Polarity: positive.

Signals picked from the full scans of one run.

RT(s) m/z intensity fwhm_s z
189 250.146 2.2e2 2 -
189 483.208 1.4e2 3 1
190 158.962 1.8e2 62 -
193 113.964 1.3e2 62 -
194 188.069 4.3e2 3 -
194 205.097 1.8e2 3 1
199 426.137 1.7e2 2 -
200 467.074 3.2e2 4 1
200 907.277 3.1e3 3 1
200 987.233 8.6e2 3 1
200 548.038 3.7e2 4 1
200 1041.154 3.6e2 3 1
200 1040.148 3.4e2 3 -
200 1011.189 2.4e2 3 -
200 798.138 1.4e2 4 1
201 414.151 3.2e3 2 -
201 415.165 1.0e3 3 -
201 253.112 6.7e2 3 -
201 416.160 6.2e2 3 1
201 381.139 5.8e2 3 1
201 254.107 4.5e2 3 1
201 184.115 3.8e2 3 -
201 494.118 3.7e2 3 1
201 203.129 2.1e2 4 -
201 185.123 1.9e2 3 -
201 862.225 8.5e2 3 1
202 207.057 6.3e2 3 1
202 369.111 3.4e2 3 -
202 130.065 2.0e2 4 1
206 207.064 2.3e2 2 -
208 654.202 1.9e2 2 1
210 249.086 1.6e2 2 -
216 466.131 1.4e2 2 -
217 277.164 2.3e2 3 -
222 410.107 4.4e2 3 1
224 595.164 5.0e2 4 -
224 596.175 1.6e2 4 -
224 741.226 2.1e3 3 1
224 433.112 3.9e2 4 1
225 364.122 1.7e2 3 -
226 654.200 1.4e2 4 1
229 398.183 2.0e2 3 -
229 208.071 3.6e2 4 -
229 440.040 3.4e2 4 -
230 225.071 1.5e3 2 -
230 664.109 4.9e2 4 -
230 208.072 4.7e2 4 -
230 635.155 4.4e2 3 1
230 607.143 4.0e2 2 2
230 404.155 3.7e2 3 -
230 665.115 3.7e2 3 -
230 790.278 3.7e2 3 1
230 827.170 3.5e2 3 1
230 387.127 3.2e2 2 1
230 226.081 2.9e2 4 -
230 441.047 2.9e2 4 -
230 795.233 2.8e2 3 1
230 826.164 2.5e2 4 -
230 800.208 2.3e2 2 2
230 224.068 2.0e2 4 -
230 425.082 1.7e2 3 -
230 175.039 1.7e2 3 -
230 487.052 1.4e2 4 -
230 386.118 2.8e2 4 -
232 595.165 2.6e2 4 1
232 399.119 1.1e3 3 1
232 237.067 9.0e2 3 1
232 160.074 5.5e2 3 -
232 877.197 2.7e2 2 1
233 533.000 2.3e2 3 1
234 355.179 1.3e2 3 -
235 193.125 5.2e2 3 1
236 524.140 2.7e2 3 -
237 741.227 2.3e2 3 1
238 207.060 8.9e2 4 -
238 411.088 2.0e2 4 -
238 404.152 8.1e2 3 -
238 225.074 6.4e2 4 -
238 440.040 3.4e2 3 -
238 441.047 2.9e2 4 1
238 611.161 2.3e2 3 -
238 208.070 2.1e2 3 -
238 665.114 1.9e2 4 -
238 224.068 1.8e2 3 -
238 418.169 1.5e2 5 1
238 386.120 1.5e2 3 -
238 409.108 1.3e2 4 1
239 425.084 2.0e2 4 -
239 795.235 1.6e2 3 -
244 492.148 7.4e2 3 1
245 460.161 1.9e2 3 -
255 595.164 3.9e3 4 1
255 434.118 1.9e2 4 -
255 648.078 1.8e2 4 1
256 162.055 1.4e2 3 -
260 235.554 2.2e2 3 -
261 236.181 5.7e2 4 -
268 160.076 3.6e2 4 1
268 237.068 3.2e2 3 -
268 399.121 3.0e2 3 1
